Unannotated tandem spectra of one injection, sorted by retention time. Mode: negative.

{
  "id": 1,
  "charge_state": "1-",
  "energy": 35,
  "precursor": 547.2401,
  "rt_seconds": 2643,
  "mz": [311.0592,503.2521,505.2667,529.4040],
  "h": [55,999,42,50]
}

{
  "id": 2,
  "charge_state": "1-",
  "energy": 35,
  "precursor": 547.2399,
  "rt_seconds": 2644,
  "mz": [310.9482,503.1984],
  "h": [69,999]
}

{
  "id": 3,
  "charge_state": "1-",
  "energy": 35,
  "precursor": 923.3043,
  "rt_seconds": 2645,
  "mz": [599.3120,701.1730,761.2451],
  "h": [326,108,999]
}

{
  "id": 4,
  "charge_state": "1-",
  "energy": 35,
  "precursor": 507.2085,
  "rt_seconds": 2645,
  "mz": [327.1352,345.2727,447.3373,461.2952,465.4300,488.3385,489.2580],
  "h": [81,105,95,999,41,54,161]
}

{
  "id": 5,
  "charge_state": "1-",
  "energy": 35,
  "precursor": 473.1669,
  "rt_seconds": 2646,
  "mz": [149.0328,164.0418,179.0598,191.0795,233.1145,293.0832,437.3080],
  "h": [46,85,247,89,310,999,40]
}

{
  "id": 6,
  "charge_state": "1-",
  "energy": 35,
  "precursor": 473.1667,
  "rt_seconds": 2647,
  "mz": [148.8911,164.0936,179.1268,191.0563,233.0374,293.0375],
  "h": [40,89,191,93,283,999]
}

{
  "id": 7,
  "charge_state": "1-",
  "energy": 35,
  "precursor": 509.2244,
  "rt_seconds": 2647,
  "mz": [347.2350,463.1967,473.2322,491.3880],
  "h": [73,999,113,101]
}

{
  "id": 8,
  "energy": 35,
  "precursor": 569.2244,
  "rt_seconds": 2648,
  "mz": [163.1648,229.2229,245.0129,258.2054,261.2834,263.2825,360.6879,373.3412,389.3742,399.1261,406.0025,407.1539,417.1274,430.1106,457.1416,521.3558,522.2847,523.3602,525.2283,532.8101,539.2392,551.2502],
  "h": [132,114,119,118,126,194,121,192,344,799,263,322,586,107,703,276,414,489,191,163,331,999]
}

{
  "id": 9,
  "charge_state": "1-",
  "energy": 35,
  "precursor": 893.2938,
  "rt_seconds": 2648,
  "mz": [599.2181,641.2662],
  "h": [999,57]
}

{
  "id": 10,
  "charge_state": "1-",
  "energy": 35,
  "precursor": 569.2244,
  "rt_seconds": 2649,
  "mz": [325.0944,373.1541,389.3614,399.0445,407.3772,417.2470,454.3137,457.1129,465.4308,481.3599,491.1783,509.2966,521.3354,522.2310,523.3674,525.2417,527.0018,533.2425,539.4203,548.7520,550.2739,551.2624],
  "h": [100,272,116,359,280,653,148,230,120,217,211,209,453,333,606,392,137,99,160,146,283,999]
}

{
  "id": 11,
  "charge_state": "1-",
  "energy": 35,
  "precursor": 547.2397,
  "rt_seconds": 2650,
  "mz": [193.1545,311.0694,331.1449,343.3270,371.3063,385.1808,415.3043,416.3708,487.0737,503.0035,504.1999,505.2911,506.3235,529.3507,530.2470],
  "h": [110,81,50,59,329,74,118,44,197,172,999,88,83,414,176]
}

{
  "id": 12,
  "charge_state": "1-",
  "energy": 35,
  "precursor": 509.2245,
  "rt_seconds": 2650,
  "mz": [329.2928,347.1796,449.1614,463.2276,465.2466,473.0717,491.2653],
  "h": [87,224,55,999,47,153,213]
}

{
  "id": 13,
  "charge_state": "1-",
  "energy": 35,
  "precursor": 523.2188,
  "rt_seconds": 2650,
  "mz": [329.2867,343.2890,347.2656,361.2051],
  "h": [45,49,81,999]
}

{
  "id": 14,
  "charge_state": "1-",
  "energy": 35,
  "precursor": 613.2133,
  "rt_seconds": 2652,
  "mz": [399.1815,417.2461,539.1932,551.2222,569.2228,595.2245],
  "h": [367,435,358,49,999,249]
}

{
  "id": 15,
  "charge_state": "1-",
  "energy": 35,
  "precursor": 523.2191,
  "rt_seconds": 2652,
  "mz": [329.2549,343.2980,347.2471,361.2290],
  "h": [56,51,76,999]
}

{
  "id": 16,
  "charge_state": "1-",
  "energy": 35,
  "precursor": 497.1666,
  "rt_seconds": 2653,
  "mz": [163.0317,171.0411,176.9689,189.0324,195.1049,213.0452,219.1015,237.0836,273.1596,315.1819,325.1324,333.2267,359.1309,451.2310,479.1910],
  "h": [999,122,89,196,103,85,68,89,139,68,206,650,57,63,699]
}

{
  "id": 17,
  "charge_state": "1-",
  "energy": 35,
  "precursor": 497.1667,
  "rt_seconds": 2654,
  "mz": [163.0325,171.0523,177.0860,189.0347,195.0186,212.9537,219.1533,237.0192,273.1104,315.1925,325.1782,333.2118,478.2697,479.2538],
  "h": [999,126,93,189,133,54,45,79,151,56,116,619,47,611]
}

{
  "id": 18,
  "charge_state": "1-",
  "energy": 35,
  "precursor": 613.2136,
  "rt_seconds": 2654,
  "mz": [399.1511,417.1553,539.2441,551.1873,569.2366,595.2170],
  "h": [335,401,353,51,999,180]
}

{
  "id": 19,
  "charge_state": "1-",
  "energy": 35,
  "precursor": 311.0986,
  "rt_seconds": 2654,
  "mz": [147.0228,267.2484,283.0836,296.2380],
  "h": [171,44,999,82]
}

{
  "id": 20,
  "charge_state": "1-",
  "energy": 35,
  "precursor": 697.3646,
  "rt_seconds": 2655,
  "mz": [269.0906,270.0706,271.1434,337.2662,341.2889,358.8611,503.3220,519.5244,520.3326,521.3480,546.2721,547.2968,564.2153,565.1119,617.3316,637.3160,653.3986,661.4802,678.6889,679.3986],
  "h": [270,208,80,48,129,59,310,77,117,505,73,49,79,59,59,86,57,87,489,999]
}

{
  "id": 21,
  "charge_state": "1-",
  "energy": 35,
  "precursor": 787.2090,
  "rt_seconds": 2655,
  "mz": [235.1071,265.1484,269.0636,287.2079,295.1653,355.1410,383.0645,397.1535,445.2349,485.2242,593.0931,611.1707,625.2874,649.2147,742.3263],
  "h": [50,44,449,43,62,132,43,95,52,49,87,999,158,43,95]
}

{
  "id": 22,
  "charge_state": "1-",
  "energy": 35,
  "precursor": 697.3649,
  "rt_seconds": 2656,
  "mz": [269.1254,270.1567,341.2921,359.3768,503.3342,520.3693,521.3687,546.2148,547.4064,564.1990,577.2582,617.3386,637.3255,653.3448,667.2614,678.4980,679.3900],
  "h": [182,140,91,136,250,61,365,82,55,59,53,85,91,62,41,265,999]
}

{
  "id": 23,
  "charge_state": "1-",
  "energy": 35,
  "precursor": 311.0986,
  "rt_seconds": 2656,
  "mz": [147.0334,267.1895,283.1914,293.1194],
  "h": [260,68,999,74]
}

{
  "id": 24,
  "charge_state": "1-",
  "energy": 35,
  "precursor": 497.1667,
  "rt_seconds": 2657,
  "mz": [163.0093,164.0085,170.9347,171.9986,177.0227,189.0851,190.0493,195.0578,196.0367,213.1156,219.1002,231.0670,237.0406,273.1061,274.1353,325.2041,326.2392,333.1797,334.2560,438.2232,479.2574,480.2582],
  "h": [999,383,134,50,67,193,66,104,44,46,60,50,74,120,67,60,43,515,331,45,269,591]
}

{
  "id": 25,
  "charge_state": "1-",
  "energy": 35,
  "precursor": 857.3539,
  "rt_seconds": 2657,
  "mz": [357.3074,501.2913,509.2928,519.3481,551.3185,677.4405,680.7812,681.4283,695.4222,734.1114,797.4139,813.3906,821.4758,827.4079,838.7250,839.3683],
  "h": [45,74,41,232,195,70,49,358,77,49,93,45,81,79,159,999]
}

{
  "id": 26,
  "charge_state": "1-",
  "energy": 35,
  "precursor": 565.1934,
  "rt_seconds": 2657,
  "mz": [270.1607,271.0132,327.1368,339.2362,356.4121,357.0596,505.1138,518.8062,547.2670],
  "h": [57,65,559,999,129,74,83,77,89]
}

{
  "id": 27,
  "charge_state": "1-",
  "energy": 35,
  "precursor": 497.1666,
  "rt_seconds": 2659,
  "mz": [163.0018,164.1009,171.0662,172.0122,177.0124,189.0222,190.1039,195.1126,196.1376,219.0625,231.1022,237.1167,273.0847,274.1472,315.0936,316.0970,325.1021,326.1172,333.0829,334.1512,479.3921,480.2690],
  "h": [999,420,143,58,87,282,87,111,65,63,58,83,150,94,52,56,53,74,528,378,374,813]
}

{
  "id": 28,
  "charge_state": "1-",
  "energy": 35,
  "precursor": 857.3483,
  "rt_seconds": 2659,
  "mz": [357.3665,501.4004,519.3159,523.4554,551.2789,677.2935,681.3837,695.4604,796.7534,797.5989,813.3224,821.4368,838.6628,839.3717],
  "h": [49,78,119,54,64,140,342,75,63,52,54,73,187,999]
}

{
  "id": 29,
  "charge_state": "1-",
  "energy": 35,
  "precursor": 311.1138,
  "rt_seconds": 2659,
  "mz": [147.0392,267.1334,268.1167,281.3086,283.1788,293.1132,296.3322],
  "h": [373,56,89,46,999,62,43]
}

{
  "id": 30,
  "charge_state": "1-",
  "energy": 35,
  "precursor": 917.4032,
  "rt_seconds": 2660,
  "mz": [361.2945,375.2157,399.0090,450.9459,535.0153,547.5330,593.1447,609.1198,623.2567,739.1887,741.3047,755.4777,771.1985,783.2490,797.2302,823.4766,829.2232,830.4756,863.8801,871.1645,873.3524,899.8718],
  "h": [97,214,115,259,128,168,290,133,330,326,280,360,265,239,117,279,360,158,203,422,999,143]
}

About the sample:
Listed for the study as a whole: Petroselinum crispum, blank sample
Instrument: LTQ-FT (Thermo Fisher Scientific)
Sample: treatment: greenhouse grown, 34S labeled; tissue: shoot; organism: Petroselinum crispum
Title: LC-MS analysis of parsley
Repository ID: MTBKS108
